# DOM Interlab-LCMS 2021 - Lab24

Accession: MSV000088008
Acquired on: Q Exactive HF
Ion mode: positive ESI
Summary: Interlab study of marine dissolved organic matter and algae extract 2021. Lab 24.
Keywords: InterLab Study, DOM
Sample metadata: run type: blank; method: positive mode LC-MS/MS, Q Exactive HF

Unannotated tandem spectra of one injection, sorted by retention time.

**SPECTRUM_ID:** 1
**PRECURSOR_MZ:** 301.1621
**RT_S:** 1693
#Product m/z	Abund
71.1038	59
121.9500	82
255.1567	80
284.8673	61
301.1619	999

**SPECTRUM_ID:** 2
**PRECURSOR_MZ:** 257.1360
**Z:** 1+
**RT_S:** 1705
#Product m/z	Abund
53.0164	33
63.0284	31
91.9702	34
187.9604	33
257.1360	999

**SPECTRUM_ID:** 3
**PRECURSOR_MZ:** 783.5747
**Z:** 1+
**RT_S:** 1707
#Product m/z	Abund
101.9753	45
137.8290	50
140.9894	51
159.8505	45
186.2037	40
225.0877	43
301.1407	56
304.1741	48
393.2978	999
413.2670	576

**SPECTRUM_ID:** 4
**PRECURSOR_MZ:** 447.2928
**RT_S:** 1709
#Product m/z	Abund
60.9599	46
95.8615	60
149.0235	97
154.9617	56
304.1703	140
337.3853	58
447.2931	999

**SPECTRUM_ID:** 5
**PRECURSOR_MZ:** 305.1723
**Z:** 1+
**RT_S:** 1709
#Product m/z	Abund
132.0543	70
184.9450	67
215.8546	213
215.8675	120
261.0456	68
305.1726	999

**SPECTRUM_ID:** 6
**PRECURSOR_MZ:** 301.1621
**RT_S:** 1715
#Product m/z	Abund
72.8847	66
78.9177	59
105.0293	61
124.0421	63
183.1806	72
199.2088	64
235.8183	59
256.0688	79
261.0847	67
301.1624	999

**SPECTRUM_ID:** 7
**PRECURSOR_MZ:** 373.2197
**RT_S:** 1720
#Product m/z	Abund
104.0218	39
147.1046	39
217.0613	172
248.1836	43
304.1723	93
373.2200	999

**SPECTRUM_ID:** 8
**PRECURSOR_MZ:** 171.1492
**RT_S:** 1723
#Product m/z	Abund
76.9835	188
89.0711	255
95.9367	196
153.0912	339
153.1022	211
153.1277	204
154.0859	371
171.1494	999

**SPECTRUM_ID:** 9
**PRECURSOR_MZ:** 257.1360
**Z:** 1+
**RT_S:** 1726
#Product m/z	Abund
53.9916	27
100.1342	37
106.8634	32
144.9601	30
178.9474	32
232.9944	34
257.1362	999

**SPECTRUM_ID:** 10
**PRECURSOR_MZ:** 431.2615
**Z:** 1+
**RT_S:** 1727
#Product m/z	Abund
53.0433	54
53.9263	58
61.9531	62
186.8626	66
304.1761	163
337.7287	67
366.8175	79
402.7373	72
431.2620	999

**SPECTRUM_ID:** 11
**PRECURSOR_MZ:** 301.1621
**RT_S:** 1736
#Product m/z	Abund
64.0661	55
88.1013	50
287.8592	66
301.1625	999

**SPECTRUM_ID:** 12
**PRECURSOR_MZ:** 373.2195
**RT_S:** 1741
#Product m/z	Abund
50.0371	35
51.0688	35
110.0844	35
110.1336	36
155.1004	42
156.0211	38
214.7765	327
255.9981	40
304.1662	173
373.2197	999

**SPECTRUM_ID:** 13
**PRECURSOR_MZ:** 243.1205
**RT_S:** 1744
#Product m/z	Abund
50.9887	47
59.0229	47
81.0023	55
225.2493	60
243.1206	999

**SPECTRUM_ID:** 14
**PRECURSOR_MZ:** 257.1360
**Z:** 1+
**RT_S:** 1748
#Product m/z	Abund
61.9832	30
68.0674	29
94.9665	32
99.9778	31
143.9712	33
162.9669	30
216.0562	190
246.2677	40
247.7246	38
257.1362	999

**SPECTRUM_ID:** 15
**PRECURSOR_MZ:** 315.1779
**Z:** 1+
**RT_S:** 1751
#Product m/z	Abund
64.9427	21
86.9109	29
133.9940	22
166.0412	24
216.0097	120
281.1643	24
304.1617	48
304.1809	46
315.1780	999

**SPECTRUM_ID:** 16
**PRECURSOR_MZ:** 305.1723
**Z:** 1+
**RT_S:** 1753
#Product m/z	Abund
60.0196	56
104.1370	56
140.8207	57
151.0675	51
155.8165	64
157.8808	53
231.9133	61
281.8915	57
299.0166	67
305.1731	999

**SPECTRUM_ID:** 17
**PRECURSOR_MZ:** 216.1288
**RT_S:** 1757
#Product m/z	Abund
59.0116	42
91.9476	43
94.1312	50
150.0462	52
189.9910	51
195.0770	49
200.8024	64
216.1290	999

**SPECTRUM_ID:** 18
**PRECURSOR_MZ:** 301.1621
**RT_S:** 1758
#Product m/z	Abund
122.1167	57
255.1574	77
286.7776	65
301.1623	999

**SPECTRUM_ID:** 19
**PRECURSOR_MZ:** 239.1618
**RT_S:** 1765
#Product m/z	Abund
54.0009	251
85.9244	294
91.9490	258
145.0180	284
219.8827	477
239.1623	999

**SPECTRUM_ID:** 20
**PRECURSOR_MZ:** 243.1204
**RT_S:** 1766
#Product m/z	Abund
84.9548	57
100.8878	66
155.9499	67
205.1014	63
217.0664	248
220.2815	57
238.9561	62
243.1207	999

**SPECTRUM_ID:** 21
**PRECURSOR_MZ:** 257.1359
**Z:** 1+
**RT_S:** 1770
#Product m/z	Abund
137.0004	30
144.9177	28
149.8112	31
216.0592	161
224.0168	34
257.1362	999

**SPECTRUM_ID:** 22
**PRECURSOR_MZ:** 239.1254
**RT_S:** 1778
#Product m/z	Abund
85.0003	309
107.0976	279
110.9162	307
166.1345	300
168.0139	333
168.9929	349
181.9745	387
239.1260	999

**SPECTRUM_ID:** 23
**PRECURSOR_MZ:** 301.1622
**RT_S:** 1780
#Product m/z	Abund
57.9700	50
103.1047	52
167.9729	60
170.1996	54
301.1620	999

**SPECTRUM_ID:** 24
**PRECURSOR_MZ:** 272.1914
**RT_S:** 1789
#Product m/z	Abund
114.0618	57
142.1878	57
190.9348	62
272.1915	999

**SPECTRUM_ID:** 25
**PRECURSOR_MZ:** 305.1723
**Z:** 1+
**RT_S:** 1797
#Product m/z	Abund
88.9020	56
138.0997	55
305.1731	999

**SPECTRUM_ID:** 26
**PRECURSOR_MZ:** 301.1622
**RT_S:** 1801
#Product m/z	Abund
64.8987	55
86.9633	50
107.0506	54
139.1167	60
197.0092	81
198.9810	54
206.1624	61
301.1620	999

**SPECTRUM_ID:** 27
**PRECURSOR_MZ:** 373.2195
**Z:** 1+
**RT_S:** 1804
#Product m/z	Abund
61.9944	40
73.0407	36
84.0685	43
201.9503	38
210.2648	47
217.0759	164
225.8926	44
288.9094	44
304.1674	83
373.2191	999

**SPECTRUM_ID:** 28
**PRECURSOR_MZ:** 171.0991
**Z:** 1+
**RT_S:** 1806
#Product m/z	Abund
72.0445	62
83.0856	35
89.0710	60
107.0856	48
111.0805	26
125.0959	34
135.1170	33
153.0911	64
154.0868	49
171.0993	999

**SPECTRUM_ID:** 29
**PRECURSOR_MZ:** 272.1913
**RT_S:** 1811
#Product m/z	Abund
64.9347	45
82.0578	39
88.8837	45
148.8322	48
272.1914	999

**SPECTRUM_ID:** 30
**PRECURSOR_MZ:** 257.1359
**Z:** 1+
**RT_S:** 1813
#Product m/z	Abund
176.1111	35
257.1362	999

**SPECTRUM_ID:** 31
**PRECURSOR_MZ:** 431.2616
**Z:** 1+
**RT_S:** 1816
#Product m/z	Abund
148.0835	66
217.0168	236
304.1732	125
385.8464	69
431.2612	999

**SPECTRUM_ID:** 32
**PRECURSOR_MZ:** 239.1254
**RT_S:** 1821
#Product m/z	Abund
68.1023	209
87.9959	231
239.1259	999

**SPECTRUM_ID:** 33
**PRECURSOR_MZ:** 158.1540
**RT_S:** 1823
#Product m/z	Abund
102.0914	140
158.1540	999

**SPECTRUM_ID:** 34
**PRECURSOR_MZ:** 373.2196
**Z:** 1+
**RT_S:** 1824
#Product m/z	Abund
55.9316	41
57.0510	39
59.9709	40
87.8657	42
174.8719	44
217.9456	138
238.7486	51
260.0554	50
304.1667	67
373.2197	999

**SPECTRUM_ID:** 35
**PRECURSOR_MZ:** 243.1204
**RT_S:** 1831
#Product m/z	Abund
136.1314	50
147.9693	40
150.1220	46
168.1073	46
243.1205	999

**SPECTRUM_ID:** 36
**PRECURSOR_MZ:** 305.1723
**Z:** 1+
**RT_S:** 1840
#Product m/z	Abund
59.9141	50
133.1671	66
248.8222	61
253.2981	75
305.1724	999

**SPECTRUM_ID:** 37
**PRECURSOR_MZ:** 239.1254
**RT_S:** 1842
#Product m/z	Abund
63.9423	198
123.9702	197
214.8427	999
214.8560	674
239.1256	825

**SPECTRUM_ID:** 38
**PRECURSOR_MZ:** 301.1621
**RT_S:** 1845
#Product m/z	Abund
63.0868	43
68.0810	54
125.1522	55
146.0016	55
163.1375	62
217.7863	98
301.1618	999

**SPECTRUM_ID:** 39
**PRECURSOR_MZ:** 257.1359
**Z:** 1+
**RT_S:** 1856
#Product m/z	Abund
50.9352	22
54.0350	29
54.9713	31
60.0153	25
109.0723	25
116.0235	27
178.9973	29
216.9814	112
257.1362	999

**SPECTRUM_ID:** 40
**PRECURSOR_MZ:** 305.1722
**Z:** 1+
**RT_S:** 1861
#Product m/z	Abund
58.9725	64
81.0016	57
93.0348	58
100.9643	58
147.1113	65
161.8776	65
174.9315	72
257.1448	64
284.9062	63
305.1724	999

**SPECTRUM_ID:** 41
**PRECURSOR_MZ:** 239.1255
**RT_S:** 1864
#Product m/z	Abund
52.9983	201
58.9372	183
76.8892	202
86.9333	197
239.1257	999

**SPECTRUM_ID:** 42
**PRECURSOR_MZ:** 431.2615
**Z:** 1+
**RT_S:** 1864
#Product m/z	Abund
95.9125	53
173.0260	67
220.9169	79
238.2458	60
274.9810	72
304.1581	154
304.1795	168
425.2672	57
431.2615	999

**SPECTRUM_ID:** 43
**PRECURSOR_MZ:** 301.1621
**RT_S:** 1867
#Product m/z	Abund
97.9434	52
138.9902	70
255.1564	85
287.3220	76
301.1621	999

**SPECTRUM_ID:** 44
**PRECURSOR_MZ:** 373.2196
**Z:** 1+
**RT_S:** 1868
#Product m/z	Abund
113.9722	41
217.9454	114
280.2049	41
373.2196	999

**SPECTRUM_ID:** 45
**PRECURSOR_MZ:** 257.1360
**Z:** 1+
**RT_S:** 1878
#Product m/z	Abund
69.9654	30
78.9238	30
144.9778	38
229.1678	36
257.1361	999

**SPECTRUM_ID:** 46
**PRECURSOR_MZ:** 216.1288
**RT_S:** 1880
#Product m/z	Abund
51.6965	56
59.1798	50
71.8272	47
76.9825	45
79.6159	46
99.4256	54
103.3354	46
156.9245	51
216.1289	999

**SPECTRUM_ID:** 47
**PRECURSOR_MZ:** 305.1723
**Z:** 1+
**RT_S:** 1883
#Product m/z	Abund
53.9323	39
64.0931	45
105.9918	46
217.7467	164
235.1590	47
235.1725	48
242.2001	57
243.9787	49
273.8979	46
305.1729	999

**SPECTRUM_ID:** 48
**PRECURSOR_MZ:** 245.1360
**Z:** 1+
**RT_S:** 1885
#Product m/z	Abund
62.9563	55
68.8984	69
105.9483	92
115.0387	98
116.1396	72
157.9818	63
245.1362	999

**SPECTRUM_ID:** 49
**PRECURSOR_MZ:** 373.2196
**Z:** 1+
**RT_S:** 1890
#Product m/z	Abund
67.0639	29
112.0856	36
142.9365	39
167.9830	35
214.7882	82
214.8009	275
304.1676	155
331.7941	35
340.2880	36
373.2196	999

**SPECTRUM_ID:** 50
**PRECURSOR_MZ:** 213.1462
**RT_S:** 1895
#Product m/z	Abund
52.8990	16
64.0317	17
64.9014	15
83.0132	21
136.0787	21
139.0614	17
213.1463	999

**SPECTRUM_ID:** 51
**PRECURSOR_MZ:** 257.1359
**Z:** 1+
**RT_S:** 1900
#Product m/z	Abund
72.9940	30
91.8857	33
107.0745	37
124.9203	29
141.0352	31
149.1055	31
149.8488	34
217.1421	53
217.1550	102
257.1360	999

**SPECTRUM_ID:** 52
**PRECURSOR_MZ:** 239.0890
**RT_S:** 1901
#Product m/z	Abund
53.9331	47
132.1026	55
136.9255	59
184.0644	57
239.0898	999

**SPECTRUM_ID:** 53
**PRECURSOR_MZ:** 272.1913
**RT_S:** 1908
#Product m/z	Abund
70.0730	36
79.8715	43
195.8841	47
215.1707	92
215.1834	278
272.1917	999

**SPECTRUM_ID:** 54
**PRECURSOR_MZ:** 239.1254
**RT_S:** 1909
#Product m/z	Abund
51.9768	229
64.9233	253
179.8154	261
239.1258	999

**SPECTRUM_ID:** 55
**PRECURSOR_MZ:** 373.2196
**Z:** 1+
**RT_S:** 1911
#Product m/z	Abund
79.8714	43
105.1400	40
214.7957	333
260.1614	40
304.1679	146
349.3016	40
373.2199	999

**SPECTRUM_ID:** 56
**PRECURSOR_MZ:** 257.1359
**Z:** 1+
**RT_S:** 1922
#Product m/z	Abund
179.9566	29
216.0526	59
216.0650	92
257.1362	999

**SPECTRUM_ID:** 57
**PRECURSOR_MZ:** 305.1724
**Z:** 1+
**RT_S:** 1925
#Product m/z	Abund
56.0731	51
67.9893	44
102.0733	48
147.8207	46
166.9860	46
216.0246	202
235.8902	53
296.0786	58
305.1727	999

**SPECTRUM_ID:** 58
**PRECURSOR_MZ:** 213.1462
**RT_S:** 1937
#Product m/z	Abund
52.9210	18
53.9871	18
92.9408	26
124.1569	22
213.1462	999

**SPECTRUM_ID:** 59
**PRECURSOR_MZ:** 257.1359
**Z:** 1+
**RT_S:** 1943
#Product m/z	Abund
53.9323	29
56.0710	28
63.9850	29
85.9226	29
126.9256	32
159.8844	32
216.0567	141
257.1360	999

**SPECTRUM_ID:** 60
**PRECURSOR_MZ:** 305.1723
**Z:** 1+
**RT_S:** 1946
#Product m/z	Abund
51.0770	44
86.9442	51
88.9778	53
122.8945	51
167.1044	50
305.1731	999

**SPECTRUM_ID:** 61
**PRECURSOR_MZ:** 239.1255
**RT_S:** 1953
#Product m/z	Abund
121.0341	287
170.0114	280
239.1259	999

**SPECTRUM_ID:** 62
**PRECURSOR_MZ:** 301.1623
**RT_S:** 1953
#Product m/z	Abund
53.9022	55
172.8023	60
214.8497	473
250.1725	65
255.1567	80
301.1625	999

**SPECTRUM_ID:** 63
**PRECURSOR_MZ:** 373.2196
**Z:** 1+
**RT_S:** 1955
#Product m/z	Abund
83.1069	44
108.9787	42
146.1266	43
167.9189	49
214.7964	253
214.8094	85
260.7397	43
304.1754	138
322.1222	45
373.2198	999

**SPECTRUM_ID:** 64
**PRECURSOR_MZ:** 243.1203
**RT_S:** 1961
#Product m/z	Abund
62.0904	49
72.9770	54
87.9972	48
135.0746	56
243.1208	999

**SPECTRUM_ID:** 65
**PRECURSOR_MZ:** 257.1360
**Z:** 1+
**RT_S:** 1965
#Product m/z	Abund
57.9874	27
59.9210	27
146.9791	30
216.9760	53
216.9884	83
244.0673	28
257.1362	999

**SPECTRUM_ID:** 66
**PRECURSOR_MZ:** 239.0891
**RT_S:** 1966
#Product m/z	Abund
50.0363	57
57.9192	59
157.8103	64
239.0898	999

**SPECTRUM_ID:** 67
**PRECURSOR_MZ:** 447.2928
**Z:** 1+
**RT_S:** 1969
#Product m/z	Abund
149.0235	134
212.0166	44
215.7624	46
216.0182	189
249.2654	44
269.2113	43
304.1748	84
362.7098	49
362.7452	44
447.2926	999

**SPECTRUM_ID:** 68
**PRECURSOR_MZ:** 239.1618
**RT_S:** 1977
#Product m/z	Abund
50.9720	118
56.9613	99
214.8526	999
239.1621	428

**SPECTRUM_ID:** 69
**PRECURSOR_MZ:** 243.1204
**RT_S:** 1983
#Product m/z	Abund
91.0736	50
109.8902	42
120.8636	41
128.0259	43
144.8823	39
166.1306	54
243.1207	999

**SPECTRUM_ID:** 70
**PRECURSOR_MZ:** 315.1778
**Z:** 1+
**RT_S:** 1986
#Product m/z	Abund
80.9038	24
178.9849	28
216.0573	56
216.0699	117
235.2188	27
304.1721	64
315.1781	999

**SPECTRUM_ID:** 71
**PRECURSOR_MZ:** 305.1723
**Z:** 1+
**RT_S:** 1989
#Product m/z	Abund
122.8732	53
207.2339	73
216.7820	284
305.1729	999

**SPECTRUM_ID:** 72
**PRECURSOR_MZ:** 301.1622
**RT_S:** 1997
#Product m/z	Abund
51.9918	65
114.1316	60
128.8878	56
234.0900	60
255.1576	81
301.1625	999

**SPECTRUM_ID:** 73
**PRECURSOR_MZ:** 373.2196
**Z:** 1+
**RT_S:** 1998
#Product m/z	Abund
103.1394	41
167.9399	38
191.8077	42
281.6961	36
295.2425	44
304.1618	82
304.1808	78
313.3702	43
365.1244	46
373.2192	999

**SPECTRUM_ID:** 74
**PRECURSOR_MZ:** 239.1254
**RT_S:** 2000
#Product m/z	Abund
120.9249	428
141.0158	388
167.8139	511
239.1264	999

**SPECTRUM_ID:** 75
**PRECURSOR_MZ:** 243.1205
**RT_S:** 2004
#Product m/z	Abund
52.9039	40
94.0308	43
112.0007	41
214.9218	42
243.1207	999

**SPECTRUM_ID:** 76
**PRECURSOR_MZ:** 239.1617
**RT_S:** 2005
#Product m/z	Abund
92.9049	240
118.0921	242
180.0935	282
184.0394	268
239.1622	999

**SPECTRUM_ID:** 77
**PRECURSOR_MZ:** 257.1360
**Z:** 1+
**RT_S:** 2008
#Product m/z	Abund
56.9652	29
57.9721	25
197.2254	28
219.9735	83
257.1362	999

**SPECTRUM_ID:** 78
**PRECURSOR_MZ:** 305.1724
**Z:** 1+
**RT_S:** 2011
#Product m/z	Abund
121.1509	36
171.1825	37
192.7723	39
216.7858	121
232.2362	45
236.2976	35
305.1731	999

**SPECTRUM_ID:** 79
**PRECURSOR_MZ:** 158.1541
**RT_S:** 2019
#Product m/z	Abund
102.0914	157
158.1541	999

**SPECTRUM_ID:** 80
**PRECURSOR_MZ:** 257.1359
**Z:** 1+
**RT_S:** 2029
#Product m/z	Abund
59.0554	27
63.0573	26
80.9424	32
109.1011	36
216.9798	60
216.9914	61
257.1361	999

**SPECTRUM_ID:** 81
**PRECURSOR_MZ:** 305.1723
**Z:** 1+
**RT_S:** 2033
#Product m/z	Abund
51.9706	51
52.0113	45
57.9679	50
136.0986	62
139.0297	60
170.0320	55
216.7859	206
305.1725	999

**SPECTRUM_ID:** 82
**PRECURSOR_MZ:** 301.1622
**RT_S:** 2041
#Product m/z	Abund
60.8989	65
181.8659	69
203.1154	67
301.1621	999

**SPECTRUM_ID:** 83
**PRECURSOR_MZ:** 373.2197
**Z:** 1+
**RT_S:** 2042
#Product m/z	Abund
62.9576	37
136.9461	39
173.8716	48
229.2451	41
242.1761	41
299.1836	53
304.1696	134
373.2194	999

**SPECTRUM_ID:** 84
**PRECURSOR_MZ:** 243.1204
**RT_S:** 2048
#Product m/z	Abund
89.1051	46
124.9057	50
237.0892	48
237.2973	58
243.1206	999

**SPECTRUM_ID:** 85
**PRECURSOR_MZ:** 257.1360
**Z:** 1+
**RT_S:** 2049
#Product m/z	Abund
114.9204	23
115.8431	23
166.0195	26
169.0035	25
214.7708	25
218.2279	77
250.7271	27
257.1362	999

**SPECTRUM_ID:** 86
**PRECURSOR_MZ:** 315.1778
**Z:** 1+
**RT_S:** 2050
#Product m/z	Abund
114.9792	23
158.0456	21
192.8622	25
210.1396	27
216.0689	136
238.9584	26
299.1781	29
304.1705	50
315.1780	999

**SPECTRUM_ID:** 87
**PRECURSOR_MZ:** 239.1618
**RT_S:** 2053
#Product m/z	Abund
76.0836	224
87.9419	233
217.9501	606
239.1619	999

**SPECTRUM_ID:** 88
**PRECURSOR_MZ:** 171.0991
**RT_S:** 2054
#Product m/z	Abund
67.9208	30
69.0700	31
72.0444	66
89.0711	86
109.1012	31
125.0964	30
153.0914	66
153.1278	29
154.0861	86
171.0993	999

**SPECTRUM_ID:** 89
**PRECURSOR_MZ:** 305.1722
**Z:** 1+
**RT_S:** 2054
#Product m/z	Abund
51.9821	44
56.9659	47
64.9622	47
216.0293	60
219.1931	102
305.1729	999

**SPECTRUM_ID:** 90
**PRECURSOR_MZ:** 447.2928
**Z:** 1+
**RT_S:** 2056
#Product m/z	Abund
63.9937	42
124.8791	44
149.0236	158
196.1033	49
210.8983	63
216.0277	267
238.9461	46
304.1680	122
351.6578	48
447.2929	999

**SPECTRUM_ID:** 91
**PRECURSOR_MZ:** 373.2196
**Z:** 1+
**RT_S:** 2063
#Product m/z	Abund
107.9901	47
214.8608	191
214.8736	111
215.7862	48
226.9602	48
287.3292	51
287.8502	45
304.1595	76
304.1795	87
373.2195	999

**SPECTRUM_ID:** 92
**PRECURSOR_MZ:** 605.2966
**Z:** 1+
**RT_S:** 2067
#Product m/z	Abund
97.8571	41
121.8496	41
169.8186	46
230.9934	51
304.1671	150
341.0510	42
359.0526	41
379.2819	999
597.5984	43
605.2983	207

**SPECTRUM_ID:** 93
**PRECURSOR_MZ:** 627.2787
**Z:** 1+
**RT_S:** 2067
#Product m/z	Abund
97.8680	32
136.8609	36
173.9386	33
214.8005	150
214.8135	119
304.1600	66
304.1803	56
398.3556	41
511.1052	36
627.2792	999

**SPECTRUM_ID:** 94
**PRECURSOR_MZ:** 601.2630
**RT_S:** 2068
#Product m/z	Abund
110.1412	61
147.0841	57
150.9149	60
173.8156	56
216.9568	109
216.9689	108
304.1743	94
338.2539	58
340.2938	62
601.2628	999

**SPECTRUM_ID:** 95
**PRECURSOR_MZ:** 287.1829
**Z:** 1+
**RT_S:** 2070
#Product m/z	Abund
69.0702	41
111.1169	51
152.8503	32
162.1090	34
287.1830	999

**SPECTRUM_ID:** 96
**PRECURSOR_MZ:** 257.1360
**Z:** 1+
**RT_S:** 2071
#Product m/z	Abund
60.0538	17
87.9492	17
106.1397	15
142.8540	16
150.1389	15
200.9164	20
218.2282	40
257.1362	999

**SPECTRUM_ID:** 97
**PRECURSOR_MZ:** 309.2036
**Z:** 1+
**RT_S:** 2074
#Product m/z	Abund
59.0494	111
95.9887	51
96.1353	56
117.0910	91
216.1612	58
260.8242	74
309.2039	999

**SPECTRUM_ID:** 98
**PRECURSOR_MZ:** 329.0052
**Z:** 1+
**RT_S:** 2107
#Product m/z	Abund
54.0008	54
98.9842	999
104.9829	44
116.9951	60
158.9452	43
174.9919	206
176.9892	135
193.8001	41
216.0283	44
304.1726	66

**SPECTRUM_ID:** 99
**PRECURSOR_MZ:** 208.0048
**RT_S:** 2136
#Product m/z	Abund
59.0495	64
115.1121	28
142.9782	23
143.9627	30
161.9728	550
166.9560	117
166.9786	22
184.9669	148
184.9889	999
190.0040	29

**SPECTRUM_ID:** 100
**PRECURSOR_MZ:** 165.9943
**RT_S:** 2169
#Product m/z	Abund
59.0494	48
73.0649	110
87.0441	37
101.9517	53
119.9623	220
122.0192	50
137.9730	78
142.9784	999
156.9576	246
160.9889	232

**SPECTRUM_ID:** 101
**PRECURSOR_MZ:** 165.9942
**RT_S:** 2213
#Product m/z	Abund
59.0494	46
73.0648	176
87.0442	48
101.9514	48
119.9623	186
122.0194	57
137.9727	57
142.9783	999
156.9576	236
160.9887	213

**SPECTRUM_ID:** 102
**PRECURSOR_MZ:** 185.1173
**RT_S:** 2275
#Product m/z	Abund
69.0700	918
83.0856	866
97.1013	589
107.0857	781
121.1013	752
139.1119	793
149.1327	712
161.9732	853
167.1068	999
185.1153	855
